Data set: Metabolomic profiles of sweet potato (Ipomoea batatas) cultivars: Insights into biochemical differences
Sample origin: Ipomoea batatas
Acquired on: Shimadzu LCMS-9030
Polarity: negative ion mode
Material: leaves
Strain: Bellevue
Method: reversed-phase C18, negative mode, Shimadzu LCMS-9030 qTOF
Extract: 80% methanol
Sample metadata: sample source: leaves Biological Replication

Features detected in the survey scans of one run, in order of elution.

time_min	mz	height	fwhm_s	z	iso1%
3.67	304.0941	1.2e3	5	-	-
3.67	807.1814	1.2e3	3	-	-
3.67	899.2254	9.4e2	6	-	-
3.67	814.1996	8.5e2	2	-	-
3.67	342.0933	8.4e2	3	-	-
3.67	475.1183	2.7e3	3	2	42
3.67	371.0984	2.1e3	3	-	-
3.67	721.1969	1.5e3	2	-	-
3.67	657.1867	1.0e3	3	-	-
3.67	553.0976	2.6e3	2	1	37
3.67	629.0855	1.2e3	2	-	-
3.67	819.1806	1.1e3	10	-	-
3.67	818.1755	1.0e3	4	-	-
3.67	787.1878	9.7e2	3	-	-
3.67	407.1097	9.2e2	7	-	-
3.68	869.3729	1.4e3	2	-	-
3.68	473.1290	1.3e3	4	-	-
3.68	543.0469	1.0e3	3	-	-
3.68	735.2159	2.6e3	3	1	44
3.68	531.2569	1.6e3	2	-	-
3.68	857.2025	1.5e3	5	-	-
3.68	835.2133	1.3e3	3	-	-
3.68	307.0836	1.1e3	4	-	-
3.68	625.2610	8.9e2	2	-	-
3.69	841.2074	3.7e3	4	1	55
3.69	369.0829	3.4e3	4	1	23
3.69	626.2806	2.2e3	3	-	-
3.69	627.0444	1.6e3	1	-	-
3.69	531.2378	1.3e3	2	-	-
3.69	445.1726	1.1e3	4	-	-
3.69	601.1770	8.5e2	3	-	-
3.69	625.4769	1.0e3	2	-	-
3.69	724.1196	8.6e2	4	-	-
3.69	625.4128	2.0e3	1	-	-
3.69	629.0703	1.2e3	1	-	-
3.69	895.2126	1.0e3	5	-	-
3.69	207.0509	9.7e2	3	-	-
3.70	929.2417	3.2e3	4	1	50
3.70	203.0922	3.0e3	4	-	-
3.70	626.0043	2.5e3	3	-	-
3.70	491.1781	1.5e3	4	-	-
3.70	206.0822	1.4e3	3	-	-
3.70	421.1661	1.3e3	4	-	-
3.70	626.9984	1.2e3	5	-	-
3.70	625.6270	1.1e3	2	-	-
3.70	625.8920	1.0e3	2	-	-
3.70	365.0518	9.7e2	4	-	-
3.70	997.2538	9.7e2	2	-	-
3.70	626.0585	1.5e3	2	-	-
3.70	626.9033	1.4e3	3	-	-
3.70	626.8435	1.4e3	4	-	-
3.70	663.1179	2.6e3	5	-	-
3.70	626.6325	1.3e3	5	-	-
3.70	626.9317	1.2e3	4	3	114
3.70	625.4427	1.2e3	3	3	93
3.70	627.1023	8.4e2	4	-	-
3.71	385.1146	3.2e3	5	1	25
3.71	876.2263	1.8e3	3	1	49
3.71	693.1324	3.1e3	6	1	39
3.71	625.5755	1.6e3	2	-	-
3.71	626.0875	1.5e3	2	-	-
3.71	626.0401	1.1e3	2	-	-
3.71	469.0824	1.0e3	4	-	-
3.71	627.9583	8.8e2	4	-	-
3.71	822.1934	3.0e3	6	1	35
3.71	641.1524	2.7e3	5	1	40
3.71	626.8104	1.5e3	3	2	75
3.71	931.2424	1.5e3	5	-	-
3.71	625.8739	1.3e3	4	-	-
3.71	962.2300	1.2e3	4	-	-
3.71	625.8213	1.2e3	1	-	-
3.71	626.3867	1.1e3	3	-	-
3.71	627.3475	9.8e2	3	-	-
3.71	585.1844	9.7e2	2	-	-
3.72	625.3958	1.9e3	4	-	-
3.72	626.4588	1.4e3	1	-	-
3.72	596.0810	2.5e3	5	-	-
3.72	526.6250	2.4e3	4	-	-
3.72	626.8744	1.5e3	2	2	44
3.72	625.7104	1.4e3	1	-	-
3.72	409.5917	1.2e3	6	-	-
3.72	627.0754	8.4e2	1	-	-
3.72	723.1163	2.8e3	5	-	-
3.72	431.1930	2.4e3	5	1	28
3.72	875.2378	2.1e3	3	-	-
3.72	626.4250	1.9e3	3	3	68
3.72	961.2287	1.9e3	4	-	-
3.72	629.1535	1.1e3	5	-	-
3.72	819.1930	1.0e3	1	-	-
3.72	626.5129	1.0e3	1	-	-
3.72	707.1251	9.1e2	4	-	-
3.73	359.0778	2.7e3	5	1	20
3.73	626.7244	1.4e3	4	-	-
3.73	626.9659	1.1e3	5	-	-
3.73	625.5410	1.3e3	3	-	-
3.73	626.6935	9.6e2	4	-	-
3.73	626.7876	8.3e2	2	-	-
3.74	624.9864	2.8e3	2	2	52
3.74	626.6659	1.6e3	4	-	-
3.74	625.8957	1.3e3	2	-	-
3.74	625.7451	1.3e3	2	-	-
3.74	950.2668	9.2e2	5	-	-
3.74	629.0592	9.1e2	3	-	-
3.74	737.1392	9.0e2	5	-	-
3.74	664.1223	8.7e2	3	-	-
3.74	435.1275	8.5e2	3	-	-
3.74	635.1632	3.6e3	3	1	37
3.74	977.2042	9.0e2	5	-	-
3.74	439.1249	8.8e2	3	-	-
3.74	433.1145	3.2e3	4	-	-
3.74	471.1517	2.3e3	7	-	-
3.74	625.7661	1.8e3	3	-	-
3.74	465.1057	1.7e3	4	-	-
3.74	485.1315	1.1e3	3	-	-
3.74	437.2044	1.0e3	3	-	-
3.74	587.1049	1.0e3	4	-	-
3.74	755.2042	9.5e2	3	-	-
3.75	613.1577	3.5e3	4	1	39
3.75	543.1350	1.7e3	3	-	-
3.75	597.0798	1.1e3	5	-	-
3.75	679.1859	2.2e3	3	1	31
3.75	539.1311	1.9e3	3	2	62
3.75	548.6368	1.7e3	4	-	-
3.75	983.2626	1.6e3	3	-	-
3.75	429.1408	1.5e3	3	-	-
3.75	451.1030	1.1e3	3	-	-
3.75	817.2207	1.1e3	3	-	-
3.75	563.2379	1.0e3	3	-	-
3.76	787.1756	1.9e3	3	1	48
3.76	939.2428	1.2e3	2	-	-
3.76	853.2214	1.1e3	4	-	-
3.76	555.1432	3.3e3	2	2	56
3.76	554.1370	2.6e3	2	2	63
3.76	819.2170	2.5e3	3	-	-
3.76	570.1498	3.3e3	3	2	68
3.76	857.2182	1.5e3	3	-	-
3.76	573.0564	1.3e3	5	-	-
3.77	763.2107	2.4e3	3	1	51
3.77	549.1411	1.1e3	3	-	-
3.77	899.1711	1.0e3	4	-	-
3.77	329.1245	9.0e2	2	-	-
3.78	883.2330	2.4e3	4	1	49
3.78	515.0535	2.4e3	2	-	-
3.78	517.3420	9.5e2	10	-	-
3.79	518.6107	1.3e3	2	-	-
3.79	822.1987	8.8e2	2	-	-
3.79	516.8054	3.4e3	10	-	-
3.79	516.7171	3.2e3	10	-	-
3.79	517.0186	1.9e3	11	-	-
3.79	518.2145	1.3e3	10	-	-
3.79	518.0480	8.7e2	2	-	-
3.79	516.0164	3.4e3	3	-	-
3.79	517.6221	1.3e3	11	-	-
3.79	512.7064	9.3e2	2	-	-
3.80	516.3435	2.5e3	10	-	-
3.80	517.2675	2.2e3	12	-	-
3.80	516.2106	2.2e3	6	-	-
3.80	517.0913	1.9e3	12	-	-
3.80	335.0778	1.4e3	6	-	-
3.80	517.5172	1.2e3	2	-	-
3.80	512.9029	1.0e3	2	-	-
3.80	515.7326	3.4e3	4	2	93
3.80	515.7834	3.0e3	9	-	-
3.80	516.8745	2.0e3	11	3	83
3.80	517.7028	1.7e3	10	1	48
3.81	517.7584	1.8e3	4	-	-
3.81	517.5585	1.7e3	3	-	-
3.82	257.0565	2.1e3	9	2	35
3.82	517.3199	8.7e2	1	-	-
3.82	516.6148	3.3e3	10	-	-
3.82	515.8349	3.3e3	10	-	-
3.82	517.2970	1.7e3	10	-	-
3.82	179.0348	1.7e3	8	-	-
3.82	516.0161	3.2e3	1	-	-
3.82	517.5953	2.1e3	10	-	-
3.82	135.0448	1.9e3	9	-	-
3.83	514.9557	1.8e3	1	-	-
3.83	355.0943	1.7e3	5	-	-
3.83	469.1636	8.9e2	2	-	-
3.84	451.0898	1.4e3	5	-	-
3.84	512.8056	8.8e2	1	-	-
3.84	597.1025	3.1e3	11	-	-
3.84	614.0975	2.8e3	9	1	35
3.84	411.1337	8.5e2	6	-	-
3.85	301.0355	2.3e3	5	-	-
3.85	981.2695	1.9e3	3	-	-
3.85	514.1111	1.6e3	23	-	-
3.85	805.1984	1.2e3	4	-	-
3.85	512.6106	1.0e3	2	-	-
3.85	517.6735	2.1e3	11	-	-
3.85	678.1661	1.7e3	2	-	-
3.85	571.1387	9.5e2	6	2	67
3.85	478.1086	8.8e2	3	-	-
3.86	516.7443	3.2e3	10	-	-
3.86	571.1438	1.1e3	4	2	58
3.86	395.1500	1.1e3	4	-	-
3.86	494.1031	9.5e2	5	-	-
3.86	515.9953	2.7e3	4	2	98
3.86	577.1037	1.2e3	6	-	-
3.86	511.0934	1.1e3	4	-	-
